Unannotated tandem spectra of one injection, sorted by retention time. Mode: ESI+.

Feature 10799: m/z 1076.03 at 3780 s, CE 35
625.543/18.5
730.682/16.8
754.279/100.0
822.586/36.4
897.298/65.3
930.049/96.2
978.047/21.9
991.010/95.9
1037.031/75.5
1037.748/17.7
1060.626/96.2
1064.141/21.8

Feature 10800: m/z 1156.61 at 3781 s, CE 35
712.205/100.0
921.800/40.1
1139.238/92.7

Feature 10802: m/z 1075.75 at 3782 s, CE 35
1012.974/42.1
1058.640/100.0

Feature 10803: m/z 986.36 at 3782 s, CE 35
523.224/11.4
562.394/12.1
576.567/15.6
724.947/29.6
748.680/23.4
793.039/12.7
793.823/10.3
826.253/18.9
827.890/89.3
880.026/9.5
922.807/9.1
941.341/85.5
969.435/100.0
972.601/9.2

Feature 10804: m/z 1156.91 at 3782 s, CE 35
875.534/52.7
989.821/60.6
1008.223/46.9
1084.924/100.0
1134.142/34.7

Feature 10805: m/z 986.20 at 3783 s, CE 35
301.080/22.8
462.663/17.1
677.418/11.2
725.328/12.0
727.032/42.7
777.657/10.5
778.896/15.1
929.828/3.9
949.280/4.7
964.343/9.2
965.997/100.0
969.338/10.6
969.964/48.3
974.494/19.2

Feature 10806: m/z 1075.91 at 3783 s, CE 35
754.229/7.5
819.419/3.0
886.861/3.2
964.762/9.0
1030.589/8.8
1033.282/58.4
1054.464/100.0
1058.724/13.7
1061.344/2.5

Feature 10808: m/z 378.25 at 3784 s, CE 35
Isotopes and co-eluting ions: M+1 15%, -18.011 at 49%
123.024/14.5
127.122/29.7
146.872/18.5
154.821/8.7
216.239/15.9
221.958/9.8
326.194/16.7
329.176/10.2
330.114/21.0
342.121/15.9
342.884/21.4
360.048/100.0
361.127/20.2
369.758/19.2

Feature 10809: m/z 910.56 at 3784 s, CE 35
356.334/24.9
442.200/12.7
598.044/14.5
773.794/100.0
795.948/4.8
871.630/52.2
874.780/30.5
878.434/15.5
888.666/47.9
889.305/49.5
891.911/72.1
893.492/99.1
894.289/9.4
898.098/29.0

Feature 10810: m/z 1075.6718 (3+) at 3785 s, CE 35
1918.255/12.2
1933.250/8.0
1954.402/8.2
1962.988/11.8
1968.005/76.3
1974.385/100.0
1981.652/9.3
1983.995/9.3
1986.649/60.1
1987.855/37.2
1989.696/10.9
1993.006/8.6
1995.874/13.2
1999.009/64.7

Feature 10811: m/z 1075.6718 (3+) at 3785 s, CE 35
1862.693/31.7
1901.034/44.9
1943.245/59.9
1951.627/25.0
1955.959/18.9
1957.976/35.2
1959.464/100.0
1961.192/45.3
1965.222/24.3
1979.806/67.2
1987.917/19.3
1991.127/27.0
1992.606/19.7
1993.921/68.2

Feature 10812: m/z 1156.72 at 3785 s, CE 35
1069.364/100.0

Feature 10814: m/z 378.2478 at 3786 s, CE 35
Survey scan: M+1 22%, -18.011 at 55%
145.035/35.3
148.891/30.5
160.982/17.3
165.114/18.4
167.019/19.7
208.928/21.0
216.795/23.9
330.223/24.0
332.836/22.4
343.025/85.4
359.287/35.3
360.194/100.0
361.230/41.2
362.899/23.0

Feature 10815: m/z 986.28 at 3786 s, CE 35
525.995/19.5
547.867/17.1
662.650/49.9
677.683/18.1
683.535/43.3
728.969/45.3
755.190/58.7
894.649/28.5
919.040/31.0
932.908/18.1
953.574/79.2
956.718/100.0
962.958/32.4
964.416/22.2

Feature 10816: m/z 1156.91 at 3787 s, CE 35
441.589/14.1
481.702/45.5
484.014/16.5
999.144/100.0

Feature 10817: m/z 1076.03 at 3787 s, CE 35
725.230/100.0
826.182/85.3
899.805/29.3
912.521/10.1
985.170/31.2
1014.985/76.8
1016.362/10.1
1017.642/26.0
1032.762/26.9
1034.645/27.5
1057.449/28.8
1058.430/37.8
1059.951/79.4

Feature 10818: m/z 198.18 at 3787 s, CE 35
81.067/25.0
82.994/44.7
86.039/14.4
93.015/33.9
95.005/35.7
97.043/100.0
99.973/31.3
106.993/52.1
111.059/33.2
114.082/18.6
121.041/41.9
125.035/15.5
128.155/26.0
135.146/18.5

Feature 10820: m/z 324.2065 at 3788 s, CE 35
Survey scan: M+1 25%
212.189/4.3
268.175/100.0

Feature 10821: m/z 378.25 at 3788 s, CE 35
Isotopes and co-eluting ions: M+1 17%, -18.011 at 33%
133.148/36.1
159.135/24.7
189.143/37.7
207.122/38.4
213.036/24.8
289.214/41.9
292.263/23.0
333.332/45.0
343.228/100.0
346.917/36.1
350.092/30.9
360.290/56.6
361.062/39.7
363.321/45.7

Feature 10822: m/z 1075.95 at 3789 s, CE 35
632.883/19.3
644.708/26.0
682.930/18.4
742.403/10.9
787.527/14.5
795.215/15.9
825.813/15.6
836.579/5.4
896.984/69.0
899.968/100.0
1006.559/3.9
1033.608/17.9

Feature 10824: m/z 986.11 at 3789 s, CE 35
377.348/29.1
577.745/25.3
676.720/22.7
685.666/34.9
731.378/30.2
781.696/15.8
806.927/30.3
864.585/100.0
921.939/30.7
940.679/20.7
941.988/15.7
944.108/28.5
945.285/22.3
956.534/56.3

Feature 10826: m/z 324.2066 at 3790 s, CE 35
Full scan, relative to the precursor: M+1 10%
212.117/2.8
268.140/100.0

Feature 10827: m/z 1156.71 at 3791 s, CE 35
761.759/100.0
1062.818/88.2

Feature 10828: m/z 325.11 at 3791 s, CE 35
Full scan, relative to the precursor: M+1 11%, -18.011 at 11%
162.843/2.1
212.164/2.4
268.171/100.0
269.182/57.1
271.116/2.3
288.836/11.3
307.152/10.8

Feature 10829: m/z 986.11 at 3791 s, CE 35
696.898/3.6
742.530/13.8
942.248/100.0

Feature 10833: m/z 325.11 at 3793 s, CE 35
144.931/2.1
163.103/2.2
213.087/4.5
259.059/2.9
268.191/100.0
269.141/92.8
288.756/19.7
307.204/15.8

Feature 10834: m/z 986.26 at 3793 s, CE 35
325.826/27.4
683.142/55.7
805.122/100.0
852.663/40.4
863.204/29.9
900.562/25.2
904.588/77.7
947.666/27.3
955.040/50.2
961.732/21.9
962.531/24.9
967.832/93.6
968.687/31.8
970.113/35.2

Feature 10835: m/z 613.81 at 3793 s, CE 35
322.967/36.1
433.234/27.2
451.233/10.1
467.133/11.7
487.199/37.2
540.199/6.8
553.469/17.5
567.242/9.3
568.785/8.9
595.414/100.0
596.878/36.5

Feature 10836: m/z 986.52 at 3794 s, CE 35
549.008/49.5
654.098/25.2
725.284/58.2
742.677/79.3
744.764/28.4
756.979/66.5
786.488/51.1
852.139/28.0
864.634/51.2
867.147/29.8
870.211/100.0
881.986/32.6
884.612/25.5
946.049/95.4

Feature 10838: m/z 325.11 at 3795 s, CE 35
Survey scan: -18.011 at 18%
145.004/2.7
148.965/3.0
161.051/2.2
195.098/2.3
213.195/4.8
251.181/3.0
258.837/3.1
268.111/45.0
269.159/100.0
269.799/4.2
271.022/6.0
283.127/3.2
288.782/32.9
307.268/36.8

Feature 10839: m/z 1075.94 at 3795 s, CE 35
292.177/30.8
324.287/57.7
355.119/37.2
603.553/100.0
845.904/57.6

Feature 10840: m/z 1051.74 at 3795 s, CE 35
1032.196/21.6
1033.405/88.1
1034.491/100.0

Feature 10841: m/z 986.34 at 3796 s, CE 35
610.249/29.1
742.636/29.3
754.658/51.4
884.375/46.1
929.581/47.8
948.958/93.5
963.380/68.4
964.941/27.4
966.186/52.3
967.030/75.0
969.529/100.0
970.803/53.5
972.166/35.2
980.764/32.6

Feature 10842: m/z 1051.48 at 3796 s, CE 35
723.561/96.3
896.238/100.0
975.513/36.4

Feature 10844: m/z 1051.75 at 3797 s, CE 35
467.259/48.1
586.717/100.0

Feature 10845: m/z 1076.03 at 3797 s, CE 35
584.329/7.6
706.179/7.0
730.363/22.9
791.863/68.8
793.070/31.9
813.386/5.3
895.055/80.9
980.564/10.9
1035.403/27.7
1039.806/100.0
1054.631/49.0
1057.225/40.8
1058.673/7.0
1063.180/16.3

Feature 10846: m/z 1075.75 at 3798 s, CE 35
625.313/18.4
890.090/25.9
927.399/55.5
977.645/31.8
1052.383/100.0
1056.956/91.6

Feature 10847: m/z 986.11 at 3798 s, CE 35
549.205/15.0
639.323/20.7
703.753/7.6
730.064/16.5
742.148/7.5
814.654/12.0
861.109/11.4
865.966/38.3
868.397/28.1
949.490/6.0
963.159/100.0

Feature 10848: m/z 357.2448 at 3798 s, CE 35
113.948/2.2
209.238/3.1
226.989/2.8
321.336/10.2
339.225/100.0

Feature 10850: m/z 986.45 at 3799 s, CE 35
458.299/6.0
512.100/20.3
548.636/34.8
711.692/6.5
825.576/26.2
857.758/13.0
863.651/31.7
900.886/22.0
922.624/13.1
941.367/100.0
950.010/11.9
957.456/99.2
968.978/37.0

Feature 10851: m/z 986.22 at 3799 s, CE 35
378.015/20.7
536.307/8.0
664.934/6.2
742.849/5.4
743.469/10.5
818.490/10.8
849.877/59.6
851.207/24.1
852.999/11.9
929.420/9.5
968.224/100.0

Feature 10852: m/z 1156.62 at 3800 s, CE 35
469.113/83.6
1018.713/93.7
1097.933/100.0

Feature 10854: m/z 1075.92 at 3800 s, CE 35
288.766/38.2
585.644/41.8
618.087/100.0
864.755/20.3
972.635/58.9

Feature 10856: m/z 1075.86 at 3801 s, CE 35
425.939/10.0
765.256/7.3
972.200/55.2
1002.918/100.0
1010.349/5.5
1015.167/27.0
1036.176/17.7
1070.548/3.3

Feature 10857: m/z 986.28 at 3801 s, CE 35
426.904/17.8
452.958/28.0
548.049/47.9
754.789/19.1
786.712/33.0
863.142/13.8
868.732/17.3
871.243/55.0
873.904/15.9
899.978/20.1
965.959/83.4
967.967/100.0
968.640/84.5
969.984/42.0

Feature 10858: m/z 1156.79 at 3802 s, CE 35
441.196/100.0

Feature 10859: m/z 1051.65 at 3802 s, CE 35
713.946/19.9
883.207/63.8
993.784/100.0
1002.589/38.0
1035.858/28.4

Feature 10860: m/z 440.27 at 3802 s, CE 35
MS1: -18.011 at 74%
169.187/33.9
184.094/24.0
216.861/45.1
257.309/94.3
316.048/27.9
319.159/61.2
340.961/69.7
359.350/25.7
386.758/27.1
391.063/21.6
413.169/29.0
417.199/42.8
419.405/100.0
422.470/40.8

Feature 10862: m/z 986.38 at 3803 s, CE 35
653.574/43.9
663.069/41.3
676.834/59.5
742.319/63.5
743.703/23.1
754.437/61.3
849.752/28.1
898.559/76.0
921.091/27.7
927.239/42.3
935.946/48.6
965.426/100.0
966.628/32.8
971.528/19.9

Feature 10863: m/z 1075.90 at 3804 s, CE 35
680.292/10.2
898.691/16.5
961.726/41.2
1015.215/74.2
1040.634/100.0

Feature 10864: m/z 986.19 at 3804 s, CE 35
282.344/5.4
454.106/4.0
591.723/3.3
626.633/4.7
743.569/10.9
856.489/23.6
913.217/12.6
941.620/100.0
957.755/9.6
966.479/63.2
967.673/6.7
980.220/11.6

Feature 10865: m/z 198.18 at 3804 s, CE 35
66.948/23.1
68.954/31.4
79.011/29.1
82.989/100.0
93.098/44.7
94.938/43.4
106.961/72.5
111.048/62.2
128.143/28.2
135.067/36.3
139.062/22.8
156.953/28.3
180.098/55.7
181.165/26.1

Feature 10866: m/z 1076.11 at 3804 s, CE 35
792.144/100.0
863.975/18.7
899.498/9.1
923.412/23.7

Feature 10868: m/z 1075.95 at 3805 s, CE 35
576.511/25.9
682.676/14.6
726.015/44.2
851.458/26.2
923.599/100.0
934.692/17.8
1013.269/35.4
1014.735/10.3
1017.301/4.5
1032.443/11.9

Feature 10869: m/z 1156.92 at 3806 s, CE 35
625.365/12.7
824.891/23.1
1027.430/40.0
1054.817/100.0
1059.647/35.4

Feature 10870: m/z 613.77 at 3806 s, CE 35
194.824/29.2
430.857/24.5
442.212/62.8
444.675/28.3
451.315/100.0
468.178/43.4
485.402/38.2
523.842/71.9
533.381/56.6
577.173/51.8
582.990/62.9

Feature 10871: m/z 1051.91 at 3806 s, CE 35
597.488/8.9
828.291/6.2
836.423/28.5
917.821/29.8
957.687/21.9
980.763/7.0
1005.911/15.8
1020.348/100.0

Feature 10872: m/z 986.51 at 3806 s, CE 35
744.554/35.3
846.625/44.4
854.899/79.6
876.199/51.8
900.447/77.3
913.814/30.6
927.380/30.8
944.598/32.9
953.319/37.9
956.913/55.7
966.823/100.0
967.557/52.8
968.808/39.5
970.451/36.0

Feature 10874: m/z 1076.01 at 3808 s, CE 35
635.972/2.1
795.642/12.1
863.232/15.7
865.012/3.6
892.277/4.9
893.059/6.7
901.686/8.1
917.715/3.0
953.178/8.7
1035.407/28.2
1054.453/100.0
1055.789/8.6
1057.135/7.1

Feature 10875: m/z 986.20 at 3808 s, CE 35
523.398/8.3
565.531/5.5
576.889/29.8
724.957/14.2
742.359/6.1
857.849/27.2
908.024/2.8
957.817/18.5
958.708/23.9
959.459/100.0
967.130/9.4
968.946/8.4

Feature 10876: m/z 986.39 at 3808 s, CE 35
339.176/17.0
517.738/25.3
540.458/18.9
601.286/21.7
673.470/30.2
754.375/42.4
788.940/16.2
792.220/22.3
864.312/21.1
875.496/66.8
958.932/48.0
959.646/17.8
963.722/59.3
968.360/100.0

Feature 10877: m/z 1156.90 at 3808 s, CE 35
332.411/40.5
340.335/32.0
459.296/59.1
731.383/100.0
898.964/52.3
921.672/73.0
1126.143/34.7

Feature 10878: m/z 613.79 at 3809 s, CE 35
409.453/28.7
568.228/76.2
575.276/18.7
585.787/44.6
595.647/33.4
596.450/70.7
601.319/21.8
604.658/100.0

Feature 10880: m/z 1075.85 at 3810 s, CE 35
567.264/100.0
830.810/49.4
865.590/97.0
880.714/88.8
931.098/59.9

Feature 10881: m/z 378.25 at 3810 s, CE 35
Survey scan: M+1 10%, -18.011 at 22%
113.059/9.2
120.904/9.3
141.039/9.3
144.855/16.1
148.921/10.6
179.075/18.9
195.023/14.4
230.229/8.5
253.265/8.2
288.110/8.5
342.252/15.3
343.041/33.3
360.158/100.0
361.090/55.7

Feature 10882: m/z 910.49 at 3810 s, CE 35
327.024/100.0
521.291/60.4
667.307/53.7
743.411/77.3
751.864/19.6
752.868/14.3
764.373/41.6

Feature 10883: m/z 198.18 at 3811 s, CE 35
68.939/30.9
80.896/43.5
82.910/100.0
85.911/21.2
93.060/31.3
94.938/31.9
96.885/76.8
100.010/38.9
106.956/53.5
110.990/38.8
120.978/35.1
124.167/16.4
124.952/32.7
142.092/18.2

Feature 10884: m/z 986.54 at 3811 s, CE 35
410.332/17.3
420.952/27.6
466.081/15.2
616.803/18.7
654.045/16.8
673.247/38.1
737.148/21.4
754.116/48.6
828.327/33.5
863.725/18.7
881.535/100.0
943.289/65.2
944.151/33.6
954.646/88.6

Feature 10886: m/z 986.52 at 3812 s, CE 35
285.221/9.8
447.396/18.3
468.722/32.6
566.096/100.0
743.162/56.8
870.024/87.0
887.269/22.4
966.140/32.8
967.246/67.8
978.806/13.3

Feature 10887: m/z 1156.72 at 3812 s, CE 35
819.654/13.7
1038.598/100.0
1071.277/20.3
1131.786/30.0

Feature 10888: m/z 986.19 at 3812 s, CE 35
443.359/72.3
503.279/9.5
619.993/16.2
743.183/56.0
857.278/89.3
929.053/90.5
965.677/100.0
978.405/28.6

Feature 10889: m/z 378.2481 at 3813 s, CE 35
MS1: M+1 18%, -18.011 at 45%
122.958/26.1
137.043/50.4
149.173/19.9
159.127/18.7
169.035/31.5
191.146/18.0
205.138/26.8
264.713/19.3
267.217/19.4
277.249/21.3
289.091/33.8
329.047/48.1
360.034/76.6
360.877/100.0

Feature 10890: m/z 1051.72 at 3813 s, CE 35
510.950/67.6
818.528/43.4
975.264/87.2
1002.200/100.0
1015.017/18.3
1033.517/84.4
1043.636/69.8

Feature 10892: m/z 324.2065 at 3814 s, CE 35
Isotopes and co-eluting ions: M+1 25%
212.194/2.2
268.138/100.0

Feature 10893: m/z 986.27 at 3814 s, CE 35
580.964/44.5
613.476/16.8
662.557/52.8
672.149/31.1
678.250/19.2
741.648/12.1
786.975/100.0
822.678/64.0
857.583/91.1
858.225/19.5
968.523/18.0

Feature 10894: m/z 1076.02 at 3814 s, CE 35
441.337/12.8
467.214/61.9
725.381/56.3
754.204/100.0
1008.262/27.9

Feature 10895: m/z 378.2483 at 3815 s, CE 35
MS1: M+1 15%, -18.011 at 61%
112.846/30.4
132.984/18.9
163.030/18.3
165.143/14.3
175.130/15.4
211.105/14.4
216.808/18.8
219.181/14.4
229.117/25.7
238.975/14.4
289.167/38.5
360.149/54.9
361.050/100.0
369.369/28.9

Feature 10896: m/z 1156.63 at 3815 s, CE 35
377.662/18.0
467.803/16.6
996.467/45.9
1006.647/37.9
1082.385/15.6
1090.797/34.6
1110.461/100.0
1111.534/18.6

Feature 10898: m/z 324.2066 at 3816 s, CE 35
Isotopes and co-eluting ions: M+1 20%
212.283/2.1
268.185/100.0

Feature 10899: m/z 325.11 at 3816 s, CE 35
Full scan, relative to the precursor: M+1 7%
268.143/100.0
269.178/58.9
271.027/2.0
288.938/16.1
307.232/12.9

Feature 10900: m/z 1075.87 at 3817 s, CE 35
701.098/4.6
1012.268/84.3
1033.996/92.3
1053.147/100.0
1053.749/62.4
1054.593/7.8
1057.096/7.4

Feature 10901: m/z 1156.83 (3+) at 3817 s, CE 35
1133.676/6.8
1818.419/11.8
1833.938/5.4
1843.474/5.3
1918.606/6.4
1954.680/4.9
1966.929/9.8
1968.854/100.0
1974.546/9.2
1980.556/78.9
1988.173/6.2
1992.749/37.9
1995.775/13.8
1998.187/27.8

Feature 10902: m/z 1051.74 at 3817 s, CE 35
575.826/100.0
714.755/33.1
1005.799/98.1
1033.527/37.7
1034.193/39.7

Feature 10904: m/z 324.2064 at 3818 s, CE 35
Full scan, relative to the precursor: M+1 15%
212.105/3.8
268.157/100.0

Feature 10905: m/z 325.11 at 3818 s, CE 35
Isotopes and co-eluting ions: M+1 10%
180.966/3.9
212.075/4.8
213.090/3.6
233.153/2.2
268.127/66.3
269.202/100.0
270.870/12.9
288.914/16.0
307.265/17.7

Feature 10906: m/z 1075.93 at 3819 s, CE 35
353.922/17.1
624.282/22.7
791.832/100.0
821.857/50.0
830.990/7.8

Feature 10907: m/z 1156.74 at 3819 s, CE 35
672.409/100.0

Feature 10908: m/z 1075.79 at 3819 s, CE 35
550.158/100.0
797.458/58.9
1025.248/24.7

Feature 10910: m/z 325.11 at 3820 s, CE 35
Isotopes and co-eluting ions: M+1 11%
145.016/3.2
149.061/3.1
212.222/5.4
225.103/9.9
247.300/2.3
258.825/11.0
268.167/68.8
269.207/100.0
270.924/3.2
288.980/32.9
297.217/2.4
307.253/25.1

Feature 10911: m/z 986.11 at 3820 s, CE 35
470.178/21.8
576.964/62.4
962.517/100.0
967.709/53.0

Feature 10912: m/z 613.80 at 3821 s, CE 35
245.273/46.6
505.472/56.9
507.579/69.4
539.330/24.8
552.987/100.0
577.221/31.4
596.369/19.7

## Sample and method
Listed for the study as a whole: food metagenome, blank sample
Instrument: LTQ-FT (Thermo Fisher Scientific)
This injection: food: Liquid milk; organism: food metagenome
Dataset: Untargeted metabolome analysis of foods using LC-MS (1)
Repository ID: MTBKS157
